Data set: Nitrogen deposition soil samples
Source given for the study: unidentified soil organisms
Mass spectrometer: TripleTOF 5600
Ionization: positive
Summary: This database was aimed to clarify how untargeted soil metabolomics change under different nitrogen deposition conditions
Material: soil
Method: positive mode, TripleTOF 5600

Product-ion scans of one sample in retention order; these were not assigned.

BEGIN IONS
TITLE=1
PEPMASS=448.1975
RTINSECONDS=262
105.0694 13
137.0623 4
149.0210 22
150.0261 6
159.0761 10
179.0760 20
193.0502 39
193.0864 41
194.0593 7
237.0671 35
307.1070 31
339.1348 14
342.0747 21
386.0890 10
386.1064 15
399.1342 20
430.1165 100
END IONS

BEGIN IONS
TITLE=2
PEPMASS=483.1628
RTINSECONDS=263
103.0547 15
105.0715 5
115.0573 4
119.0856 4
131.0480 85
133.0682 4
137.0609 4
147.0466 6
157.0845 10
161.0580 37
163.0739 28
179.0718 6
185.0592 9
230.0636 4
261.0753 4
291.0976 6
305.1570 6
401.1552 7
423.1511 43
465.2727 13
483.1678 100
END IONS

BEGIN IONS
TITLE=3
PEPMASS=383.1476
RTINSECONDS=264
115.0508 13
146.0767 9
147.0459 13
162.0657 9
177.0497 35
179.0679 17
185.0542 19
199.0746 50
202.0791 50
219.0768 5
231.0800 11
234.0601 11
243.0872 22
248.0822 25
248.0890 11
259.0771 26
262.0985 6
263.1079 6
265.0819 46
277.0879 6
291.0856 30
291.0984 100
291.1193 12
295.1330 6
323.1257 77
323.1409 19
351.1242 13
END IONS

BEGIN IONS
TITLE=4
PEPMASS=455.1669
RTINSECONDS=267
103.0536 9
131.0482 63
137.0626 23
147.0443 10
149.0621 11
161.0607 22
163.0757 40
179.0720 6
211.0980 8
217.1067 7
229.0835 12
233.0964 8
253.1241 12
260.0864 16
261.0923 19
277.0962 15
278.0940 14
289.0844 9
293.1175 9
320.1178 6
323.0983 19
325.1563 7
353.1105 10
353.1379 100
373.1650 7
395.1542 7
437.2743 11
455.1610 48
END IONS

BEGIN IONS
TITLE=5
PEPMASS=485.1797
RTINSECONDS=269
161.0586 5
207.0816 11
265.0928 9
307.1092 16
323.0905 15
325.0964 10
351.0884 100
383.1144 50
383.1486 52
449.2339 12
END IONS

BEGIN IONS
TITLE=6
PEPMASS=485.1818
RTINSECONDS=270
234.0699 5
262.0677 11
280.0785 13
295.0984 15
323.0917 41
351.0836 100
351.1123 8
353.1095 8
383.1123 95
383.1522 9
439.0554 5
467.2720 7
485.1848 10
END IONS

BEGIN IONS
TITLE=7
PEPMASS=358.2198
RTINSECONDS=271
46.0669 22
67.0538 11
73.0308 8
80.0506 100
165.1297 6
177.0845 9
195.0797 13
287.1644 8
341.0904 84
358.2237 17
END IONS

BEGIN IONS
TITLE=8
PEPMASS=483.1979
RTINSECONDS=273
429.2028 100
465.3260 52
END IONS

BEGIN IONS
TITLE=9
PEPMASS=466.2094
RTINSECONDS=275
162.0654 9
205.0502 13
297.0778 100
329.0965 40
END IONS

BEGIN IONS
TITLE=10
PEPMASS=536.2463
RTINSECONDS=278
73.0482 5
147.0660 18
221.0839 9
223.0641 4
275.0791 5
281.0515 100
307.0948 10
321.1115 4
326.9674 24
327.1267 8
339.1214 10
341.0114 15
367.1136 7
399.1519 4
415.0413 16
441.2068 5
503.1007 6
503.1262 11
519.1381 11
519.2311 5
END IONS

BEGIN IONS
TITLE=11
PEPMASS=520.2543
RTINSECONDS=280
147.0660 6
161.1259 6
231.0824 7
248.0943 10
263.1047 10
281.0557 16
282.0563 10
291.0973 34
323.1086 6
323.1319 100
337.0972 6
383.1498 50
425.1767 14
425.1936 6
485.2029 7
END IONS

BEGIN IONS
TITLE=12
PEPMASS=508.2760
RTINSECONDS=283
46.0668 30
69.0366 7
155.0739 5
209.0793 4
259.1128 8
279.0936 9
291.1390 40
377.1785 25
508.2739 100
END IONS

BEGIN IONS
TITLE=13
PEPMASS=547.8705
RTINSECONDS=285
72.0841 73
86.0969 80
135.0993 14
185.1282 25
185.1639 75
201.1240 26
213.1588 58
215.1466 36
221.1535 9
428.2866 38
495.2693 55
497.3586 27
537.3257 29
538.8542 43
539.3641 100
541.3949 14
END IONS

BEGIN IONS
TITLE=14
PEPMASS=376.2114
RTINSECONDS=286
46.0662 8
276.1214 83
318.0725 100
342.0775 69
343.0801 46
345.0687 93
346.0612 46
360.0990 24
361.0968 71
END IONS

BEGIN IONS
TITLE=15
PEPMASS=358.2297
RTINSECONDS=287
80.0507 14
295.1900 3
341.0984 2
342.1978 35
343.1983 7
358.2260 100
END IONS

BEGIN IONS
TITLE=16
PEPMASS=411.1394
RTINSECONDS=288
129.0669 30
365.1002 100
END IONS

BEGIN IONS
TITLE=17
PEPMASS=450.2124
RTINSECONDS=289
123.1149 8
137.0584 6
147.0378 6
151.0424 9
153.0593 9
161.0613 20
162.0678 35
225.1011 11
281.0851 100
285.1050 8
313.1046 97
331.1268 4
END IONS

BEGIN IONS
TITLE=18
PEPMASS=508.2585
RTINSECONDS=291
103.0558 5
106.0387 9
121.0658 15
133.0665 46
145.0280 16
162.0667 17
177.0563 18
181.0841 18
209.0807 100
275.0652 7
313.1137 16
339.1267 49
371.1381 17
399.0717 9
473.2172 29
END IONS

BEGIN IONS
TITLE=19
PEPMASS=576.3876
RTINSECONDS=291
86.0999 3
110.0703 7
166.0585 5
178.1378 2
185.1634 4
251.1472 13
326.2513 2
332.2112 7
364.2412 14
439.1978 8
439.3191 8
463.2886 4
463.3129 10
481.2736 6
548.4097 4
576.3812 100
END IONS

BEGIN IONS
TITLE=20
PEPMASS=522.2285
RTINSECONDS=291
105.0694 15
131.0506 21
135.0439 17
137.0601 33
145.0986 18
161.0575 26
167.0734 19
179.0778 25
187.0724 15
193.0846 21
195.0361 18
195.0660 47
206.0454 16
209.0795 51
223.0561 56
223.0709 42
223.0988 100
226.1779 59
231.0555 23
251.0917 32
253.1110 24
353.1072 80
353.1335 70
385.1226 66
401.1284 22
423.3313 46
426.2336 23
487.2647 33
END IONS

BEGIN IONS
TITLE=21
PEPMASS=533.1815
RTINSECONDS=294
137.0613 8
161.0577 10
177.0549 15
218.0787 6
219.0701 7
246.0617 5
247.0720 5
247.0779 4
248.0863 6
251.1058 8
257.0613 9
259.0811 9
261.0808 6
264.0724 4
274.0547 5
274.0662 8
275.0640 4
279.1022 6
289.0906 24
290.0955 4
295.1026 5
306.0850 8
307.0966 100
321.1118 32
339.1234 50
533.1847 8
END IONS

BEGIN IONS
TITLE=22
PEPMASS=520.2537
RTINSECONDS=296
137.0581 7
137.0668 7
163.0780 16
231.0889 15
263.1136 31
282.0495 21
291.1006 33
293.0841 5
323.1166 29
323.1333 100
327.1003 23
425.1919 36
443.1614 27
503.1750 29
END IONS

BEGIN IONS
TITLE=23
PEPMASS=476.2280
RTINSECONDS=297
119.0464 7
121.0648 5
137.0598 24
146.0357 8
147.0440 25
149.0606 16
161.0616 23
175.0742 6
179.0706 25
179.0805 4
185.0579 11
207.0896 6
215.0721 45
218.0775 6
251.1075 5
307.0984 100
309.1023 19
311.0771 8
321.1128 25
339.1222 72
357.1387 15
441.1718 7
441.1864 47
END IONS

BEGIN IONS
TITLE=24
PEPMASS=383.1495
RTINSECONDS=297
105.0723 10
122.0325 10
137.0590 56
146.0342 8
161.0581 33
199.0778 21
202.0739 16
203.0868 42
219.0733 18
220.0890 8
230.0622 7
231.0788 39
232.0889 9
247.0727 7
248.0801 21
259.0744 30
260.0828 33
263.1014 18
276.0779 6
277.0808 8
291.0988 100
292.1083 11
293.0779 19
308.1090 7
323.1123 17
323.1308 22
351.1114 13
351.1320 7
END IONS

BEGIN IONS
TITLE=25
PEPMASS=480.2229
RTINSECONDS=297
147.0444 4
162.0672 10
181.0484 26
202.2180 8
311.0931 100
343.1199 50
343.1425 7
END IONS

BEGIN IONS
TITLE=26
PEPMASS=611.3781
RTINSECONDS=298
73.0490 11
195.1081 5
195.1197 23
221.0855 20
266.9998 13
281.0561 13
308.1982 31
355.0688 42
356.0728 83
371.0901 11
379.2289 34
401.9795 18
492.3111 13
575.3710 5
593.3644 100
END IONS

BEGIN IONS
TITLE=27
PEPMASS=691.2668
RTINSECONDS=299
177.0515 3
349.0984 6
398.1576 2
413.2738 14
497.1884 23
499.1887 8
691.2688 100
END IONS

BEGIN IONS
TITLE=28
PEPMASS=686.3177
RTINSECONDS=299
137.0550 17
153.0564 49
177.0557 12
209.0817 19
279.1090 15
296.2606 20
325.1089 21
337.1053 100
341.0147 41
342.0317 22
343.0120 27
351.1240 41
355.1413 33
357.1342 78
357.1686 22
369.1201 62
369.1462 85
387.1418 35
397.1354 47
430.0898 12
453.1869 25
456.1972 19
487.1429 13
487.1842 32
549.1821 21
633.2619 15
669.2202 95
669.2868 61
END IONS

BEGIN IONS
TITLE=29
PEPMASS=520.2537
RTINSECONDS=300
46.0674 15
161.0589 24
163.0793 7
193.0851 100
199.0800 13
291.1088 22
323.1333 61
402.1656 9
415.1692 6
425.1879 14
485.3271 5
END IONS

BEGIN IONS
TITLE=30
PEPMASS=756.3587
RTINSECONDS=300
323.1272 40
327.1613 7
425.1907 8
712.3575 100
721.3065 5
756.3664 15
END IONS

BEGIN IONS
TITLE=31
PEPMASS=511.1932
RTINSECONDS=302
133.0667 9
230.0516 15
230.0623 2
239.1580 2
293.1309 4
328.0956 2
511.2007 100
END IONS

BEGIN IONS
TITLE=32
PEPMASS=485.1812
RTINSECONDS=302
105.0708 7
159.1133 4
173.0627 14
186.0671 5
249.0750 16
291.1117 35
323.0980 83
351.0813 80
351.0939 29
351.1072 55
351.1277 32
353.0987 26
355.1027 13
368.1370 13
383.1101 87
383.1394 34
383.1532 100
383.1691 13
450.2792 7
END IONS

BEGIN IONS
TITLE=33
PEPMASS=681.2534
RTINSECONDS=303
133.0630 6
147.0437 100
161.0585 59
179.0691 79
181.0495 20
181.0867 13
191.0731 78
193.0870 37
206.0878 11
209.0823 42
210.0996 11
293.1405 17
339.1122 9
352.2432 5
383.1059 5
385.1164 15
385.1447 20
417.1599 5
417.1721 15
547.2024 29
END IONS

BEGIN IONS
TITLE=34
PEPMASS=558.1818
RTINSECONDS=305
117.0317 8
145.0296 21
177.0544 100
201.0350 5
246.0340 14
261.0522 13
261.0641 11
558.1757 4
END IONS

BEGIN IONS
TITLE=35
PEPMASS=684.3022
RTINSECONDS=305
147.0645 9
153.0536 8
177.0536 7
221.0831 37
245.0856 6
323.0931 76
324.1309 4
341.0100 7
355.0605 9
355.1160 100
359.0291 9
385.1307 54
400.9874 14
427.1220 5
429.0761 13
429.0908 25
515.1550 11
547.1898 14
END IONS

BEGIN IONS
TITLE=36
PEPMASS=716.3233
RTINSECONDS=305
163.0756 14
167.0726 17
177.0509 14
179.0646 27
181.0471 56
191.0669 100
192.0771 7
209.0774 12
217.0902 8
241.0810 17
263.0930 44
283.1029 9
297.1129 19
357.1314 30
369.1299 10
385.1382 5
387.1546 21
399.1351 11
417.1491 79
417.1624 22
417.1783 16
487.2210 12
547.1964 47
579.2216 48
END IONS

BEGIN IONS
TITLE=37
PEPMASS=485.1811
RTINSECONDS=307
83.0495 4
279.0628 5
291.1007 7
323.0892 22
337.0787 10
351.0872 100
368.1181 6
371.1105 8
383.1122 43
383.1523 16
467.3419 5
END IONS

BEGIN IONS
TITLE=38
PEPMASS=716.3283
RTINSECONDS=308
167.0726 18
173.0552 9
179.0648 9
181.0488 43
187.0761 9
191.0695 100
228.2033 10
235.0898 17
263.0915 96
295.0857 8
337.1189 4
357.1271 4
385.1275 47
387.1418 4
417.1401 67
417.1587 81
547.1968 59
547.2277 32
579.2151 88
681.2583 24
681.2970 18
END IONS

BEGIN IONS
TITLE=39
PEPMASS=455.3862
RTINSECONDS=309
95.0840 25
133.1018 15
175.1454 17
193.1561 4
193.1679 4
211.1631 32
228.1926 100
228.2082 14
243.1699 5
261.0923 10
306.0840 6
353.1325 65
353.1810 12
END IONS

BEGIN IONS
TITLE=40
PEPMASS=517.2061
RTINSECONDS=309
91.0534 18
117.0362 18
119.0482 21
133.0689 13
145.0289 23
151.0715 25
164.0409 16
177.0546 50
181.0474 12
201.0569 10
205.0870 21
207.0655 100
208.0746 34
233.0826 18
239.0926 9
261.0752 9
291.0876 9
291.1034 42
301.1410 13
308.0703 13
309.1223 13
323.1250 15
370.1051 11
383.1047 50
415.1173 22
415.1412 56
472.1772 8
481.3258 12
END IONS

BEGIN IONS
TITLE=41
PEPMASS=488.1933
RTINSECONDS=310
130.0401 7
131.0492 42
145.0623 26
147.0464 11
161.0659 20
162.0649 26
163.0792 13
179.0667 26
205.0493 10
207.0289 5
217.0465 11
219.0226 8
219.0404 13
221.0560 24
245.0392 14
249.0607 11
263.0541 28
264.1332 9
266.0604 9
337.0610 57
337.0783 10
341.1900 10
369.0950 100
387.1003 19
387.1185 14
471.1699 51
END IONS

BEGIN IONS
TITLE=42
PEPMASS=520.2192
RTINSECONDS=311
161.0611 11
191.0744 8
193.0856 21
201.0653 8
231.0847 15
237.1825 9
263.1073 11
276.0748 12
282.0537 5
291.0982 41
291.1205 18
292.1057 7
323.1272 100
323.1529 5
383.1596 52
425.1979 20
479.2635 6
END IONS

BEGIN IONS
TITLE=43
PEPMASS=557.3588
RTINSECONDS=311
72.0799 13
277.2260 100
END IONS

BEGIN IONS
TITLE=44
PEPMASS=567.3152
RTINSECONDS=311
72.0871 5
86.0992 5
495.2746 5
505.3002 4
523.8119 4
536.7863 7
545.3090 11
546.2968 5
559.3162 4
567.3179 100
END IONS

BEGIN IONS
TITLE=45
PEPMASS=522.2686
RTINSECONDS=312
167.0705 8
177.0575 8
187.0711 6
195.0356 12
205.0898 4
233.0966 14
283.0652 10
353.1405 100
371.1470 20
455.2126 73
END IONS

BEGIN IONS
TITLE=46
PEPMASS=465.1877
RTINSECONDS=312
137.0611 7
250.1857 37
363.1291 33
465.1944 100
END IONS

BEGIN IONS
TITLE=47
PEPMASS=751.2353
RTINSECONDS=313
131.0535 26
161.0607 14
163.0809 7
291.1024 29
373.1288 33
557.1904 100
END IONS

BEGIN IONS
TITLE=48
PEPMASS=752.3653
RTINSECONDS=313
69.0314 2
155.0667 1
181.0804 1
241.1020 2
310.2114 7
334.2392 2
345.1529 10
413.1840 2
752.3729 100
END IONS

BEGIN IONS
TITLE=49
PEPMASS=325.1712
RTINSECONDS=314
96.9971 9
105.0014 5
188.9705 9
223.1210 7
237.0737 7
279.1706 11
289.1466 67
307.1592 100
END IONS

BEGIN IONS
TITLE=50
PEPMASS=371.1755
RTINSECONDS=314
60.0848 17
67.0552 7
73.0474 83
91.0564 13
165.0626 7
248.9916 24
250.9659 45
250.9799 9
265.0212 9
265.1500 9
266.9967 75
281.0499 43
289.1517 86
307.1564 100
325.1662 83
325.1852 25
355.0691 77
END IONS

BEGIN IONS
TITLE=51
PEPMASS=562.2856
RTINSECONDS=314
101.0585 4
111.0475 9
131.0489 8
155.0689 29
173.0803 91
217.1068 10
341.1770 10
345.1466 15
345.1657 21
545.2484 65
545.2641 100
545.2880 16
545.3099 12
562.2841 37
END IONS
